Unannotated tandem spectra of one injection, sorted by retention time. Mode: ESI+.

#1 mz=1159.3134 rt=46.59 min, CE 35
{"ions": {"429.2889": 68, "644.6672": 65, "695.6234": 41, "711.5548": 42, "727.3463": 27, "867.5112": 22, "944.2283": 43, "982.3127": 43, "1015.9510": 18, "1029.2568": 48, "1041.5525": 16, "1141.5022": 100}}

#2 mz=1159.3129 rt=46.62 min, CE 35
{"ions": {"321.0938": 25, "537.7079": 36, "548.4773": 13, "574.7583": 18, "613.5221": 11, "727.2635": 17, "743.9352": 13, "803.0061": 21, "834.7407": 24, "847.7886": 13, "913.5376": 28, "934.8912": 13, "982.4678": 19, "1053.5787": 21, "1062.6237": 100, "1083.3584": 24, "1098.0144": 39, "1129.6239": 19}}

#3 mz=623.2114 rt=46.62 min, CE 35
{"ions": {"283.1425": 20, "309.1282": 26, "311.1608": 14, "313.0716": 16, "321.1004": 18, "323.1794": 12, "365.2122": 14, "401.3312": 49, "419.1970": 39, "437.1368": 31, "443.3392": 15, "460.3060": 13, "461.2849": 15, "558.0754": 13, "579.4807": 13, "587.2531": 17, "604.5114": 45, "605.4197": 100}}

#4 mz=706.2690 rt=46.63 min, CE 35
{"ions": {"401.3573": 45, "467.5717": 29, "535.1374": 56, "561.2847": 43, "564.4901": 32, "579.4760": 42, "583.0580": 33, "584.4455": 30, "609.5699": 64, "612.3424": 60, "618.1329": 74, "621.4790": 37, "643.4360": 34, "647.7674": 51, "684.1591": 49, "689.3943": 100, "690.2125": 51, "697.5721": 82}}

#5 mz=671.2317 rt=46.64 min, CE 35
{"ions": {"285.1807": 16, "311.1841": 18, "323.2233": 24, "372.1926": 17, "412.3389": 15, "462.2112": 19, "474.4180": 23, "493.4865": 15, "495.3193": 17, "509.2241": 15, "549.4975": 21, "593.8521": 23, "618.0908": 18, "627.7355": 50, "642.4758": 22, "653.4821": 95, "654.4725": 100, "655.4772": 16}}

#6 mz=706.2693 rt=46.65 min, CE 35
{"ions": {"317.3392": 52, "379.1403": 50, "404.2258": 77, "448.3669": 42, "454.3124": 29, "457.4744": 38, "490.1801": 27, "544.4380": 61, "574.2161": 26, "576.3442": 27, "641.0089": 29, "641.9431": 26, "648.4565": 34, "658.4317": 25, "662.4901": 28, "687.4103": 100, "688.3454": 66, "697.8542": 65}}

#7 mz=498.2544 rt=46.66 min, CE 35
{"ions": {"144.9019": 6, "158.9960": 2, "162.8675": 14, "284.8949": 3, "302.8521": 7, "304.9167": 3, "310.8056": 2, "320.1894": 10, "320.9389": 77, "325.1893": 5, "338.8419": 100, "355.9604": 4, "424.2824": 4, "452.2390": 2, "454.3586": 3, "462.7113": 5, "480.4208": 39, "481.2254": 18}}

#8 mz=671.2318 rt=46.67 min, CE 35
{"ions": {"308.0656": 19, "312.8844": 20, "322.8779": 15, "378.3851": 13, "431.0417": 14, "468.0970": 16, "496.5679": 23, "558.1383": 13, "560.0627": 15, "572.8382": 14, "608.0319": 23, "623.4185": 14, "627.6378": 14, "635.3273": 33, "638.0585": 14, "651.1517": 18, "653.5080": 100, "654.4532": 73}}

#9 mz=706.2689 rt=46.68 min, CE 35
{"ions": {"386.7109": 12, "399.3242": 18, "419.2922": 15, "508.6556": 42, "525.3642": 19, "529.3406": 13, "542.9392": 20, "544.2133": 33, "555.0067": 17, "557.4535": 14, "558.3964": 14, "574.2626": 13, "584.5615": 12, "619.1409": 15, "644.3387": 61, "662.4644": 18, "684.2703": 36, "688.3734": 100}}

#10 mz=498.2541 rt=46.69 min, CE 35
{"ions": {"145.0047": 5, "159.0166": 3, "162.9530": 18, "302.9810": 10, "304.8413": 7, "320.1518": 13, "320.9907": 68, "325.3020": 4, "338.8651": 100, "356.2490": 2, "424.4127": 3, "433.2929": 2, "454.1931": 5, "462.8237": 5, "470.4627": 2, "480.1201": 16, "480.9590": 45, "489.1173": 2}}

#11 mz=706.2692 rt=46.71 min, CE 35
{"ions": {"288.9419": 20, "421.2958": 39, "449.2488": 53, "455.4703": 25, "525.5925": 19, "543.4239": 55, "544.2769": 40, "550.3752": 40, "552.5842": 21, "558.3061": 40, "560.2731": 18, "565.7487": 20, "616.3682": 26, "627.6840": 29, "646.2936": 48, "650.1860": 24, "687.5577": 47, "688.5190": 100}}

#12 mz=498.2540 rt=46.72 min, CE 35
{"ions": {"144.9326": 5, "162.8812": 20, "284.8912": 3, "302.9499": 7, "304.8260": 12, "320.7956": 100, "325.2365": 8, "338.2585": 15, "339.0065": 100, "363.7817": 6, "426.1425": 3, "433.3631": 4, "438.2300": 3, "453.5469": 4, "462.4927": 3, "480.0772": 11, "481.0443": 75, "489.0300": 8}}

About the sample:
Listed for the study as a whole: Petroselinum crispum, blank sample
Acquired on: LTQ-FT (Thermo Fisher Scientific)
Run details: organism: Petroselinum crispum; tissue: root; treatment: cultivation shelf grown
Title: LC-MS analysis of parsley
